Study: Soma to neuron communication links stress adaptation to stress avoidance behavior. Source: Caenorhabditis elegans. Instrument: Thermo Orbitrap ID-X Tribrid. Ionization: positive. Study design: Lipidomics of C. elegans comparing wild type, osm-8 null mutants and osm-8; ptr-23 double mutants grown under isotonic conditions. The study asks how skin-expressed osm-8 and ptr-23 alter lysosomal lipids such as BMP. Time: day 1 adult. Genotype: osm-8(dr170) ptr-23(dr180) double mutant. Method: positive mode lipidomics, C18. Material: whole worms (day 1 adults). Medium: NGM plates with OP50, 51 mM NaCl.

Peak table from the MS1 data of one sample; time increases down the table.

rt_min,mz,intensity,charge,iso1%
18.17,811.713,5.3e5,-,-
18.17,854.780,4.7e5,-,-
18.19,842.707,1.3e6,1,52
18.19,775.642,1.1e6,1,54
18.19,696.614,9.4e5,1,46
18.19,694.598,6.5e5,1,48
18.19,796.702,5.9e5,1,52
18.19,824.613,2.7e5,1,38
18.19,478.301,2.4e5,-,-
18.22,738.661,2.7e5,-,-
18.22,614.572,2.2e5,-,-
18.22,460.290,2.2e5,-,-
18.22,366.248,1.4e5,-,-
18.24,448.290,5.7e5,-,-
18.24,404.264,5.0e5,1,21
18.24,462.306,4.7e5,1,22
18.24,432.295,4.6e5,1,25
18.24,392.264,4.3e5,1,20
18.24,388.269,3.8e5,1,25
18.24,418.280,3.3e5,1,20
18.24,386.254,2.2e5,-,-
18.24,430.280,2.1e5,-,-
18.24,416.264,2.0e5,-,-
18.24,488.322,2.0e5,-,-
18.24,480.317,1.9e5,-,-
18.24,372.238,1.9e5,-,-
18.24,518.332,1.9e5,-,-
18.24,372.274,1.6e5,-,-
18.24,474.306,1.6e5,-,-
18.24,472.327,1.5e5,-,-
18.24,516.353,1.4e5,-,-
18.24,414.285,1.4e5,-,-
18.27,753.744,1.4e6,1,50
18.27,859.725,1.3e6,1,55
18.27,709.718,8.9e5,-,-
18.27,647.423,6.8e5,-,-
18.27,714.624,6.3e5,1,51
18.27,817.715,3.1e5,1,48
18.27,434.275,2.6e5,-,-
18.27,504.316,2.2e5,-,-
18.27,274.274,2.1e5,-,-
18.27,466.301,2.0e5,-,-
18.27,462.270,2.0e5,-,-
18.27,424.254,1.6e5,-,-
18.27,421.254,1.6e5,-,-
18.27,482.296,1.5e5,-,-
18.27,410.275,1.5e5,-,-
18.27,540.535,1.4e5,-,-
18.27,562.358,1.4e5,-,-
18.27,564.337,1.4e5,-,-
18.29,1304.240,1.4e6,1,90
18.29,742.692,1.3e6,1,39
18.29,710.677,8.8e5,1,55
18.29,604.602,7.8e5,1,43
18.29,1326.222,5.6e5,1,83
18.29,655.643,3.8e5,-,-
18.29,644.594,2.8e5,-,-
18.29,679.587,2.7e5,-,-
18.29,378.248,1.9e5,-,-
18.29,438.270,1.8e5,-,-
18.32,906.259,1.6e6,1,84
18.32,768.707,9.7e5,1,51
18.32,740.676,8.4e5,1,53
18.32,947.286,8.3e5,1,86
18.32,809.483,7.5e5,1,61
18.32,812.770,6.2e5,1,63
18.32,783.718,5.6e5,-,-
18.32,934.290,4.8e5,1,78
18.32,747.647,4.7e5,-,-
18.32,732.613,3.8e5,1,38
18.32,697.598,2.4e5,-,-
18.32,742.656,2.3e5,1,60
18.32,719.579,2.0e5,1,43
18.32,760.644,1.8e5,-,-
18.34,824.696,1.9e5,-,-
18.37,748.645,1.0e6,1,49
18.37,706.631,4.1e5,1,41
18.37,864.689,4.0e5,1,48
18.37,607.566,3.8e5,-,-
18.37,624.592,3.1e5,-,-
18.37,761.642,1.7e5,-,-
18.37,729.708,1.6e5,-,-
18.37,920.709,1.6e5,-,-
18.39,829.715,9.2e5,1,54
18.42,828.648,1.7e5,1,58
18.45,874.732,3.6e5,-,-
18.45,744.613,2.1e5,-,-
18.47,682.598,8.6e5,1,44
18.47,710.629,4.1e5,1,51
18.50,567.571,3.9e5,-,-
18.50,666.603,2.8e5,1,48
18.50,656.582,2.2e5,-,-
18.52,624.592,4.2e5,-,-
18.55,891.752,2.6e5,1,49
18.55,878.663,2.2e5,-,-
18.57,688.621,9.0e5,-,-
18.57,720.613,8.6e5,1,47
18.57,699.553,7.4e5,1,54
18.57,764.676,5.9e5,-,-
18.57,746.629,4.7e5,1,38
18.57,812.655,4.2e5,1,68
18.57,840.686,3.2e5,1,56
18.57,842.702,2.4e5,-,-
18.57,758.629,2.2e5,1,62
18.57,779.696,1.5e5,-,-
18.57,770.629,1.5e5,-,-
18.60,826.749,1.5e6,1,50
18.60,761.625,6.9e5,1,47
18.60,840.764,5.2e5,-,-
18.60,735.624,2.4e5,-,-
18.60,858.694,1.5e5,1,62
18.62,698.665,1.5e6,-,-
18.62,856.723,7.7e5,1,52
18.62,797.697,7.6e5,1,45
18.65,624.629,1.0e6,-,-
18.67,654.639,7.6e5,1,39
18.67,843.731,3.2e5,1,56
18.72,688.621,1.4e6,1,46
18.72,711.697,6.4e5,1,52
18.72,872.676,4.1e5,1,61
18.75,618.618,1.2e6,1,46
18.75,658.611,9.4e5,1,45
18.75,723.733,7.6e5,1,47
18.75,936.707,4.0e5,1,56
18.75,681.686,4.0e5,1,45
18.75,694.682,4.0e5,-,-
18.75,753.744,3.8e5,-,-
18.75,737.749,3.6e5,-,-
18.75,831.731,1.5e5,1,47
18.78,756.671,5.8e5,-,-
18.78,784.702,4.5e5,-,-
18.78,670.598,3.8e5,-,-
18.78,816.647,3.3e5,1,50
18.80,720.647,4.3e5,-,-
18.80,654.603,1.4e5,-,-
18.83,682.598,7.5e5,1,46
18.83,713.569,7.1e5,1,52
18.83,778.691,5.2e5,1,55
18.83,1030.783,4.1e5,1,74
18.83,749.640,3.9e5,-,-
18.83,1004.768,2.7e5,-,-
18.83,792.707,1.9e5,-,-
18.83,656.582,1.4e5,-,-
18.85,720.614,3.3e5,-,-
18.85,860.676,2.9e5,-,-
18.85,748.645,1.5e5,-,-
18.88,980.278,1.3e6,1,92
18.88,698.644,9.6e5,1,47
18.88,1021.304,6.3e5,1,83
18.88,726.676,5.0e5,-,-
18.88,768.722,2.9e5,-,-
18.88,739.671,2.1e5,-,-
18.88,640.624,1.4e5,-,-
18.90,603.532,9.9e5,1,44
18.90,639.603,9.6e5,1,46
18.90,624.592,5.0e5,-,-
18.90,683.674,3.3e5,-,-
18.90,654.640,2.4e5,-,-
18.93,772.645,3.9e5,1,52
18.93,724.645,2.9e5,-,-
18.93,638.608,2.1e5,-,-
18.95,886.691,8.3e5,1,67
18.95,914.723,4.0e5,1,63
18.95,798.718,3.6e5,-,-
18.98,662.644,9.8e5,-,-
18.98,702.637,6.6e5,-,-
19.00,990.754,9.2e5,-,-
19.00,650.644,8.7e5,-,-
19.00,848.676,2.6e5,1,67
19.03,700.623,4.8e5,-,-
19.03,728.655,2.8e5,-,-
19.03,912.764,1.4e5,-,-
19.03,830.663,1.4e5,1,52
19.05,712.681,1.1e6,1,56
19.05,750.660,1.0e6,1,54
19.05,802.610,6.7e5,1,63
19.05,838.681,6.2e5,1,45
19.05,609.581,4.5e5,-,-
19.05,1018.783,4.1e5,1,76
19.05,792.707,3.4e5,-,-
19.05,727.584,2.8e5,-,-
19.05,668.619,1.7e5,-,-
19.08,762.660,5.8e5,1,62
19.08,753.696,3.8e5,-,-
19.08,688.623,2.9e5,-,-
19.08,912.707,2.7e5,1,66
19.08,739.584,2.3e5,-,-
19.08,804.707,1.4e5,1,62
19.10,724.645,1.0e6,1,41
19.10,874.691,4.8e5,1,63
19.10,798.754,3.8e5,-,-
19.10,766.692,2.8e5,-,-
19.10,701.569,2.3e5,-,-
19.10,784.644,2.0e5,1,52
19.13,628.587,7.3e5,1,43
19.13,642.603,6.8e5,1,47
19.13,607.566,4.2e5,-,-
19.13,647.558,3.9e5,-,-
19.13,767.759,2.4e5,-,-
19.13,781.775,1.4e5,-,-
